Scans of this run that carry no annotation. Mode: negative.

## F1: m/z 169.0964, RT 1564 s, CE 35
169.096 | 1000; 140.070 | 19; 125.095 | 56; 82.028 | 20; 81.951 | 17; 76.110 | 16; 71.016 | 15; 71.012 | 83; 68.013 | 19; 66.033 | 15

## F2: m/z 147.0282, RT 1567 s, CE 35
147.027 | 1000; 90.998 | 360; 85.028 | 415; 59.081 | 353

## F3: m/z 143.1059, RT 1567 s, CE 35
143.106 | 1000; 103.093 | 19; 99.043 | 100; 83.049 | 16; 78.998 | 38

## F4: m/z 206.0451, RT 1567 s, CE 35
166.053 | 1000; 166.032 | 21; 79.956 | 61

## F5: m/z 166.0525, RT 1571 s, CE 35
166.052 | 1000; 122.965 | 13; 80.963 | 32; 79.956 | 359; 68.994 | 45

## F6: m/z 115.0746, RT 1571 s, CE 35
115.075 | 1000; 91.957 | 39; 72.016 | 43; 71.048 | 173; 71.012 | 797; 70.898 | 40; 68.994 | 115; 59.012 | 55

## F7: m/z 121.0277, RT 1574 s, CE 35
121.028 | 1000; 94.991 | 98; 93.033 | 149; 79.956 | 101

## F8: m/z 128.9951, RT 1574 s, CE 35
128.995 | 1000; 91.905 | 31; 85.064 | 38; 85.028 | 145; 83.048 | 64; 80.011 | 29; 68.994 | 833; 58.992 | 869

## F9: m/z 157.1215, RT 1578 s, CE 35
157.122 | 1000; 142.899 | 16; 113.096 | 17; 113.059 | 71; 102.927 | 15; 97.064 | 16; 90.970 | 37; 88.073 | 17; 79.983 | 14

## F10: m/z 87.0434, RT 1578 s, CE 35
87.043 | 1000; 85.450 | 43; 76.279 | 32

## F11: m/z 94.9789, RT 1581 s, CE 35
94.979 | 854; 76.968 | 1000

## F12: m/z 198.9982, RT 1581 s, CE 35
195.147 | 21; 180.942 | 38; 146.986 | 148; 128.995 | 1000; 68.994 | 258; 58.992 | 201

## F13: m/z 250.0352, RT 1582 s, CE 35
166.052 | 1000; 79.956 | 31

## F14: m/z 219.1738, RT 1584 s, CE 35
219.271 | 5; 219.250 | 6; 219.174 | 1000; 219.113 | 7; 219.091 | 12

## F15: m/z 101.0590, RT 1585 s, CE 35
101.059 | 1000; 99.041 | 36; 73.028 | 28; 69.961 | 18; 61.987 | 35; 60.991 | 532; 56.994 | 855

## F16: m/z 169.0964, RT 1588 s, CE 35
169.096 | 1000; 151.127 | 23; 125.095 | 73; 74.922 | 19; 71.012 | 102; 66.033 | 20; 54.895 | 20

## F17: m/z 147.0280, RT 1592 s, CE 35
147.028 | 1000; 109.088 | 454; 98.969 | 452; 84.038 | 422; 78.895 | 426; 59.012 | 731

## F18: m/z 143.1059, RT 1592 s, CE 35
143.106 | 1000; 99.043 | 48; 78.998 | 43; 77.889 | 18; 76.984 | 15; 65.024 | 15

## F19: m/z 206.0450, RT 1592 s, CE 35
166.053 | 1000; 79.956 | 66

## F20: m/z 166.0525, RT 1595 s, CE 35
166.052 | 1000; 122.966 | 10; 80.964 | 32; 79.956 | 351; 68.994 | 44

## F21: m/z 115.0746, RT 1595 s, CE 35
115.075 | 1000; 71.049 | 152; 71.012 | 649; 68.994 | 97; 59.012 | 51; 57.055 | 31

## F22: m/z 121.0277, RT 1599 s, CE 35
121.028 | 1000; 94.991 | 128; 93.033 | 175; 79.956 | 53; 78.016 | 54

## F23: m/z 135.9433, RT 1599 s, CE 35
135.943 | 636; 109.940 | 1000

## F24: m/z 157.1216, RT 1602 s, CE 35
157.122 | 1000; 134.971 | 20; 113.059 | 106; 90.969 | 61

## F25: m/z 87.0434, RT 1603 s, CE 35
87.043 | 1000; 74.967 | 34; 63.897 | 34

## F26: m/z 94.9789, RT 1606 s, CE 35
94.979 | 837; 76.968 | 1000

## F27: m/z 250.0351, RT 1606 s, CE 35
166.052 | 1000; 79.956 | 39

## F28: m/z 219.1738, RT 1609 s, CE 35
219.264 | 11; 219.174 | 1000; 219.114 | 9; 219.096 | 7

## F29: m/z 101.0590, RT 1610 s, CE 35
101.059 | 1000; 99.041 | 46; 73.028 | 21; 61.987 | 34; 60.991 | 547; 56.994 | 887

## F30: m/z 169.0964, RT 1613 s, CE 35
169.096 | 1000; 142.122 | 26; 140.070 | 32; 125.095 | 73; 115.108 | 21; 87.894 | 19; 81.952 | 24; 71.012 | 88

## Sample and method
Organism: Mus musculus
Acquired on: Thermo Q Exactive Orbitrap
Time: embryonic day 18
Genotype: wild type dam
Material: fetal brain
Treatment: 13C-glucose infusion of dam for 3 hours
Health: normal pregnancy (euglycemic)
Sample: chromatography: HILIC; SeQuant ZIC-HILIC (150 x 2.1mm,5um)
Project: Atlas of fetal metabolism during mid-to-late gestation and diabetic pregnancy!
